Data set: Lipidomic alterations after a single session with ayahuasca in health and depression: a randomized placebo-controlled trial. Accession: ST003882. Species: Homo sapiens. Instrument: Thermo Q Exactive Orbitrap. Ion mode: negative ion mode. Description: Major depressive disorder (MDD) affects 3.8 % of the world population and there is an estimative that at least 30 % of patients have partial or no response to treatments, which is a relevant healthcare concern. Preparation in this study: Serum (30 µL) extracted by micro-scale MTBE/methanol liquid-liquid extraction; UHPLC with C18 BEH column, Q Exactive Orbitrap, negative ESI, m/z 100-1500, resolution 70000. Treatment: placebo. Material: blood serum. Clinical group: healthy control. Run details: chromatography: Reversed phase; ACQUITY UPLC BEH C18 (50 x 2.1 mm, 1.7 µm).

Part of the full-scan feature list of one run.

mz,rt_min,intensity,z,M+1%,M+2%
146.0247,10.23,2.2e5,-,-,-
242.1764,10.23,1.6e5,-,-,-
213.0257,10.24,3.7e5,-,-,-
689.3100,10.24,1.7e5,-,-,-
665.6096,10.24,1.7e5,-,-,-
173.0819,10.24,1.6e5,-,-,-
328.9591,10.25,2.7e5,-,-,-
353.3424,10.25,2.4e5,-,-,-
299.1499,10.25,2.1e5,-,-,-
421.2996,10.25,2.0e5,-,-,-
403.1970,10.25,1.7e5,-,-,-
200.1739,10.25,1.5e5,-,-,-
141.0111,10.26,3.5e5,-,-,-
363.0425,10.26,1.7e5,-,-,-
209.9342,10.26,1.6e5,-,-,-
441.0176,10.26,1.3e5,-,-,-
268.9014,10.28,2.2e5,-,-,-
478.9847,10.28,1.8e5,-,-,-
224.9928,10.28,1.7e5,-,-,-
215.0100,10.28,1.3e5,-,-,-
202.9970,10.29,2.3e5,-,-,-
301.0108,10.30,2.1e5,-,-,-
572.8229,10.30,1.9e5,-,-,-
327.2542,10.30,1.7e5,-,-,-
762.5990,10.31,3.1e5,-,-,-
201.0769,10.31,2.9e5,-,-,-
331.1400,10.31,2.2e5,-,-,-
563.2847,10.31,2.2e5,-,-,-
471.2812,10.31,2.1e5,-,-,-
333.1556,10.31,2.0e5,-,-,-
331.1764,10.31,1.8e5,-,-,-
194.9887,10.31,1.7e5,-,-,-
256.9461,10.32,3.6e5,-,-,-
480.3256,10.32,3.6e5,-,-,-
141.0223,10.32,3.1e5,-,-,-
473.2812,10.32,2.4e5,-,-,-
619.3500,10.32,2.2e5,-,-,-
257.1031,10.32,1.9e5,-,-,-
361.1869,10.32,1.8e5,-,-,-
271.2282,10.32,1.8e5,-,-,-
294.8885,10.33,4.0e5,-,-,-
287.0447,10.33,2.8e5,-,-,-
371.2077,10.33,1.4e5,-,-,-
200.9451,10.35,3.1e5,-,-,-
418.9549,10.35,1.8e5,-,-,-
285.2710,10.35,1.6e5,-,-,-
297.2800,10.36,2.8e5,-,-,-
770.3142,10.36,2.5e5,-,-,-
329.1606,10.36,2.3e5,-,-,-
168.0302,10.36,1.7e5,-,-,-
371.8683,10.36,1.7e5,-,-,-
507.4785,10.37,2.6e5,-,-,-
243.1238,10.37,2.3e5,-,-,-
435.8609,10.37,2.3e5,-,-,-
228.2049,10.37,2.2e5,-,-,-
534.8219,10.37,2.2e5,-,-,-
157.0506,10.37,1.9e5,-,-,-
393.2679,10.37,1.6e5,-,-,-
401.1816,10.37,1.5e5,-,-,-
661.5260,10.38,3.3e5,-,-,-
156.9985,10.38,2.7e5,-,-,-
364.8891,10.38,2.2e5,-,-,-
271.1190,10.38,2.1e5,-,-,-
330.9470,10.38,2.0e5,-,-,-
423.4211,10.39,4.0e5,-,-,-
254.9067,10.39,2.8e5,-,-,-
973.7848,10.39,2.5e5,-,-,-
454.2925,10.39,2.1e5,-,-,-
297.0082,10.39,2.0e5,-,-,-
300.9122,10.41,2.9e5,-,-,-
209.9342,10.41,2.8e5,-,-,-
478.9854,10.41,2.5e5,-,-,-
192.1395,10.41,2.4e5,-,-,-
766.3418,10.41,2.4e5,-,-,-
268.9014,10.41,2.3e5,-,-,-
537.3813,10.42,3.8e5,-,-,-
547.2611,10.42,3.0e5,-,-,-
769.3666,10.42,2.7e5,-,-,-
339.3268,10.42,2.5e5,-,-,-
661.6139,10.42,2.4e5,-,-,-
245.1031,10.42,2.4e5,-,-,-
187.0976,10.42,2.4e5,-,-,-
203.9827,10.42,2.1e5,-,-,-
373.0106,10.43,3.1e5,-,-,-
319.0339,10.43,3.0e5,-,-,-
397.9307,10.43,2.6e5,-,-,-
415.8873,10.43,2.2e5,-,-,-
465.0414,10.43,1.9e5,-,-,-
829.2855,10.43,1.7e5,-,-,-
643.3554,10.44,4.1e5,-,-,-
593.3186,10.44,3.9e5,-,-,-
487.2905,10.44,2.5e5,-,-,-
113.0609,10.44,2.5e5,-,-,-
632.8430,10.44,2.2e5,-,-,-
224.0234,10.44,2.2e5,-,-,-
512.8379,10.44,2.2e5,-,-,-
465.2636,10.44,2.1e5,-,-,-
599.3479,10.44,2.1e5,-,-,-
572.8767,10.45,4.0e5,-,-,-
550.8401,10.45,3.6e5,-,-,-
315.1451,10.45,2.9e5,-,-,-
471.2812,10.45,2.8e5,-,-,-
727.2815,10.45,2.6e5,-,-,-
531.2848,10.47,3.7e5,-,-,-
491.2456,10.47,3.1e5,-,-,-
252.9787,10.47,2.6e5,-,-,-
211.1339,10.47,2.6e5,-,-,-
378.9852,10.47,2.1e5,-,-,-
416.9415,10.47,1.8e5,-,-,-
695.6310,10.48,3.6e5,-,-,-
598.3517,10.48,3.4e5,-,-,-
526.3313,10.48,3.3e5,-,-,-
592.5754,10.49,4.0e5,-,-,-
616.2713,10.49,3.9e5,-,-,-
711.3428,10.49,3.1e5,-,-,-
767.2861,10.49,2.8e5,-,-,-
547.2953,10.49,2.6e5,-,-,-
476.9090,10.49,2.5e5,-,-,-
734.5689,10.49,2.3e5,-,-,-
693.2466,10.49,1.8e5,-,-,-
237.9928,10.50,4.1e5,-,-,-
621.2078,10.50,3.9e5,-,-,-
216.0044,10.50,3.5e5,-,-,-
445.2575,10.50,3.5e5,-,-,-
437.0257,10.50,3.3e5,-,-,-
314.8734,10.50,3.2e5,-,-,-
534.8208,10.50,2.8e5,-,-,-
562.2892,10.50,2.7e5,-,-,-
619.3509,10.50,2.2e5,-,-,-
576.9022,10.50,2.2e5,-,-,-
537.0152,10.50,1.9e5,-,-,-
418.9677,10.51,3.8e5,-,-,-
572.8225,10.51,3.8e5,-,-,-
544.2310,10.51,3.4e5,-,-,-
209.0044,10.51,3.3e5,-,-,-
644.3577,10.51,3.2e5,-,-,-
338.9136,10.51,3.1e5,-,-,-
507.4783,10.51,3.0e5,-,-,-
602.3107,10.51,2.7e5,-,-,-
538.3061,10.51,2.7e5,-,-,-
316.9248,10.51,2.6e5,-,-,-
124.8492,10.51,2.0e5,-,-,-
124.8473,10.51,2.0e5,-,-,-
112.9824,10.51,2.0e5,-,-,-
674.9252,10.51,1.9e5,-,-,-
663.6298,10.52,3.9e5,1,66,-
650.7990,10.52,2.8e5,-,-,-
156.9985,10.52,2.1e5,-,-,-
375.8945,10.54,4.3e5,-,-,-
661.5262,10.54,2.9e5,-,-,-
328.8847,10.54,2.8e5,-,-,-
275.0264,10.54,2.6e5,-,-,-
415.2336,10.54,2.6e5,-,-,-
201.0770,10.54,2.5e5,-,-,-
264.1607,10.54,2.4e5,-,-,-
203.9908,10.55,3.6e5,-,-,-
350.9479,10.55,3.4e5,-,-,-
670.5747,10.55,3.3e5,-,-,-
733.5663,10.55,3.1e5,-,-,-
597.2173,10.55,3.0e5,-,-,-
762.5999,10.55,3.0e5,-,-,-
417.3227,10.55,2.9e5,-,-,-
676.2925,10.56,4.1e5,-,-,-
291.0077,10.56,3.9e5,-,-,-
820.5984,10.56,3.8e5,-,-,-
670.2979,10.56,3.7e5,-,-,-
711.3040,10.56,3.6e5,-,-,-
693.3383,10.56,3.5e5,-,-,-
442.9799,10.56,3.3e5,-,-,-
336.9518,10.56,3.3e5,-,-,-
657.3164,10.56,2.7e5,-,-,-
469.3113,10.56,2.1e5,-,-,-
412.9506,10.57,4.0e5,-,-,-
561.4526,10.57,3.8e5,-,-,-
472.9170,10.57,3.8e5,-,-,-
224.0234,10.57,3.7e5,-,-,-
407.2824,10.57,3.0e5,-,-,-
312.8992,10.58,4.0e5,-,-,-
563.2753,10.58,3.2e5,-,-,-
459.3276,10.60,3.7e5,-,-,-
496.8906,10.60,3.6e5,-,-,-
621.4734,10.60,3.0e5,-,-,-
437.2766,10.60,2.8e5,-,-,-
376.8916,10.60,2.4e5,-,-,-
487.2902,10.60,2.4e5,-,-,-
359.2077,10.60,2.2e5,-,-,-
445.2432,10.60,1.7e5,-,-,-
778.6188,10.60,1.6e5,-,-,-
396.9829,10.61,3.9e5,-,-,-
235.9537,10.61,2.8e5,-,-,-
644.5588,10.61,2.1e5,-,-,-
465.5753,10.61,2.0e5,-,-,-
545.4579,10.62,4.2e5,-,-,-
965.8500,10.62,3.7e5,-,-,-
447.3335,10.62,3.4e5,-,-,-
950.6106,10.62,3.3e5,-,-,-
224.9929,10.62,2.6e5,-,-,-
178.9430,10.62,2.4e5,-,-,-
375.2027,10.62,2.4e5,-,-,-
287.9117,10.62,2.2e5,-,-,-
285.0263,10.63,3.8e5,-,-,-
707.6560,10.63,3.7e5,-,-,-
290.8836,10.63,2.8e5,-,-,-
217.0884,10.63,2.8e5,-,-,-
327.2542,10.63,1.8e5,-,-,-
608.4543,10.64,3.6e5,-,-,-
510.9186,10.64,3.2e5,-,-,-
375.2936,10.64,3.1e5,-,-,-
156.9441,10.64,3.1e5,-,-,-
228.2050,10.64,2.5e5,-,-,-
512.8558,10.64,2.5e5,-,-,-
440.9495,10.64,2.2e5,-,-,-
465.3518,10.64,2.1e5,-,-,-
323.2206,10.64,2.0e5,-,-,-
402.9981,10.64,1.8e5,-,-,-
643.5552,10.66,4.2e5,-,-,-
688.3113,10.66,4.1e5,-,-,-
334.9929,10.66,3.2e5,-,-,-
484.3124,10.66,3.1e5,-,-,-
639.2649,10.66,2.9e5,-,-,-
304.9643,10.66,2.9e5,-,-,-
713.3013,10.66,2.2e5,-,-,-
724.2880,10.67,4.1e5,-,-,-
689.5577,10.67,3.6e5,-,-,-
353.9296,10.67,3.1e5,-,-,-
511.3310,10.67,3.0e5,-,-,-
334.9386,10.67,2.9e5,-,-,-
183.0330,10.68,3.1e5,-,-,-
769.3674,10.69,3.4e5,-,-,-
361.1871,10.69,2.4e5,-,-,-
597.2184,10.69,2.0e5,-,-,-
375.1666,10.69,2.0e5,-,-,-
743.3362,10.70,3.3e5,-,-,-
331.1765,10.70,2.8e5,-,-,-
592.9216,10.70,2.4e5,-,-,-
332.8842,10.70,2.2e5,-,-,-
156.9984,10.70,2.0e5,-,-,-
297.0082,10.71,3.7e5,-,-,-
612.3674,10.71,3.1e5,-,-,-
556.8569,10.71,3.1e5,-,-,-
703.6614,10.71,3.0e5,-,-,-
252.9788,10.71,2.9e5,-,-,-
135.0452,10.71,2.3e5,-,-,-
350.8503,10.73,3.3e5,-,-,-
183.1026,10.73,2.6e5,-,-,-
363.2026,10.73,2.5e5,-,-,-
761.7031,10.73,2.3e5,-,-,-
280.9791,10.73,2.2e5,-,-,-
633.3265,10.73,2.2e5,-,-,-
302.9991,10.74,3.9e5,-,-,-
651.5208,10.74,3.8e5,-,-,-
301.1657,10.74,2.9e5,-,-,-
318.0368,10.74,2.6e5,-,-,-
204.0000,10.74,2.5e5,-,-,-
269.0131,10.74,2.2e5,-,-,-
202.0295,10.75,4.3e5,-,-,-
705.6761,10.75,4.2e5,-,-,-
416.9759,10.75,3.2e5,-,-,-
396.8766,10.75,2.9e5,-,-,-
202.9970,10.75,2.7e5,-,-,-
284.0304,10.76,3.6e5,-,-,-
483.0016,10.76,2.5e5,-,-,-
494.8994,10.77,4.2e5,-,-,-
372.8865,10.77,3.6e5,-,-,-
157.0506,10.77,3.5e5,-,-,-
328.9591,10.77,3.5e5,-,-,-
749.7026,10.79,3.5e5,-,-,-
403.2335,10.79,2.4e5,-,-,-
316.9244,10.79,2.2e5,-,-,-
649.6493,10.79,1.8e5,-,-,-
300.0812,10.80,3.5e5,-,-,-
813.3366,10.80,3.0e5,-,-,-
689.3083,10.80,2.4e5,-,-,-
203.0298,10.81,2.4e5,-,-,-
472.9172,10.82,3.0e5,-,-,-
276.9588,10.82,2.9e5,-,-,-
897.3471,10.82,2.7e5,-,-,-
285.2711,10.82,2.3e5,-,-,-
397.9313,10.82,2.3e5,-,-,-
415.8871,10.82,2.2e5,-,-,-
418.9544,10.82,2.0e5,-,-,-
492.9623,10.83,3.8e5,-,-,-
456.9349,10.83,2.9e5,-,-,-
345.2283,10.83,2.5e5,-,-,-
257.0520,10.83,2.4e5,-,-,-
183.1027,10.83,1.9e5,-,-,-
459.2605,10.83,1.9e5,-,-,-
126.9872,10.85,3.0e5,-,-,-
371.2077,10.85,2.5e5,-,-,-
216.9178,10.85,2.5e5,-,-,-
745.7080,10.86,2.6e5,-,-,-
174.9925,10.86,2.5e5,-,-,-
140.9724,10.86,2.3e5,-,-,-
301.0775,10.86,2.0e5,-,-,-
623.5733,10.87,3.9e5,-,-,-
365.0319,10.87,3.9e5,-,-,-
738.5086,10.87,3.6e5,-,-,-
150.0018,10.87,2.4e5,-,-,-
438.9797,10.87,2.2e5,-,-,-
410.4084,10.87,2.0e5,-,-,-
653.5362,10.88,3.9e5,-,-,-
203.9826,10.88,3.5e5,-,-,-
487.2905,10.88,2.8e5,-,-,-
353.9295,10.88,2.7e5,-,-,-
215.0102,10.88,1.6e5,-,-,-
605.4628,10.89,3.4e5,-,-,-
301.0108,10.90,3.0e5,-,-,-
228.0453,10.90,2.7e5,-,-,-
445.2582,10.90,2.4e5,-,-,-
216.0045,10.90,2.3e5,-,-,-
764.5237,10.90,2.2e5,-,-,-
494.5029,10.92,3.6e5,-,-,-
101.0608,10.92,2.6e5,-,-,-
661.5259,10.92,2.6e5,-,-,-
440.9495,10.92,2.6e5,-,-,-
442.9801,10.92,2.3e5,-,-,-
503.2867,10.92,2.2e5,-,-,-
328.9592,10.93,2.6e5,-,-,-
670.5747,10.93,2.6e5,-,-,-
156.0014,10.93,2.4e5,-,-,-
199.0528,10.93,2.4e5,-,-,-
433.2445,10.93,2.4e5,-,-,-
156.9441,10.93,2.3e5,-,-,-
227.1291,10.93,2.3e5,-,-,-
305.1608,10.94,2.3e5,-,-,-
361.2237,10.94,2.1e5,-,-,-
121.9441,10.95,3.6e5,-,-,-
791.7494,10.95,3.4e5,-,-,-
763.6001,10.95,2.9e5,-,-,-
334.9930,10.95,2.7e5,-,-,-
211.1340,10.95,2.3e5,-,-,-
140.9721,10.95,1.8e5,-,-,-
549.3648,10.96,2.8e5,-,-,-
361.1869,10.96,2.5e5,-,-,-
257.0522,10.96,2.3e5,-,-,-
405.2132,10.96,2.2e5,-,-,-
480.3252,10.96,1.8e5,-,-,-
747.7234,10.98,3.9e5,-,-,-
459.2602,10.98,2.3e5,-,-,-
317.0187,10.98,2.1e5,-,-,-
380.0329,10.99,2.5e5,-,-,-
168.9142,10.99,2.4e5,-,-,-
318.0366,10.99,2.3e5,-,-,-
684.5945,11.00,3.9e5,-,-,-
252.9790,11.00,1.8e5,-,-,-
759.4037,11.01,4.1e5,1,60,-
925.8120,11.01,3.9e5,-,-,-
531.2830,11.01,3.5e5,-,-,-
389.2185,11.01,3.3e5,-,-,-
415.1976,11.01,3.3e5,-,-,-
345.1920,11.01,3.1e5,-,-,-
301.0778,11.01,2.4e5,-,-,-
255.1239,11.01,2.2e5,-,-,-
285.1713,11.01,1.8e5,-,-,-
447.2715,11.02,2.8e5,-,-,-
689.6818,11.02,2.6e5,-,-,-
196.9943,11.02,2.5e5,-,-,-
141.0111,11.03,3.8e5,-,-,-
621.0017,11.03,3.1e5,-,-,-
411.3485,11.03,3.1e5,-,-,-
315.1813,11.03,3.0e5,-,-,-
172.1425,11.03,2.7e5,-,-,-
203.9827,11.03,2.6e5,-,-,-
719.7234,11.03,2.4e5,-,-,-
845.7968,11.03,2.0e5,-,-,-
209.9691,11.05,2.5e5,-,-,-
127.0765,11.05,1.9e5,-,-,-
129.0194,11.05,1.6e5,-,-,-
401.1816,11.06,3.4e5,-,-,-
347.1713,11.06,2.9e5,-,-,-
188.0354,11.06,2.5e5,-,-,-
224.9929,11.06,2.0e5,-,-,-
520.2419,11.06,1.9e5,-,-,-
341.2701,11.06,1.8e5,-,-,-
889.5125,11.07,3.1e5,-,-,-
141.0614,11.07,2.1e5,-,-,-
379.1977,11.07,2.0e5,-,-,-
853.5390,11.08,2.7e5,-,-,-
473.2784,11.08,2.4e5,-,-,-
651.2468,11.08,2.3e5,-,-,-
877.5307,11.09,3.6e5,-,-,-
1006.5836,11.09,3.2e5,-,-,-
854.5363,11.09,2.5e5,-,-,-
270.2521,11.09,2.3e5,-,-,-
750.5566,11.11,4.2e5,-,-,-
937.5960,11.11,4.0e5,-,-,-
708.6521,11.11,3.5e5,-,-,-
714.5082,11.11,2.3e5,-,-,-
257.2124,11.11,2.2e5,-,-,-
731.7288,11.11,2.2e5,-,-,-
1067.5514,11.11,2.2e5,-,-,-
283.1553,11.11,2.0e5,-,-,-
749.5527,11.12,4.2e5,-,-,-
211.1340,11.12,2.8e5,-,-,-
1063.5746,11.13,2.3e5,-,-,-
774.6011,11.14,3.5e5,-,-,-
409.4053,11.14,3.2e5,-,-,-
215.1653,11.14,2.1e5,-,-,-
399.2031,11.14,2.1e5,-,-,-
834.5450,11.17,2.6e5,-,-,-
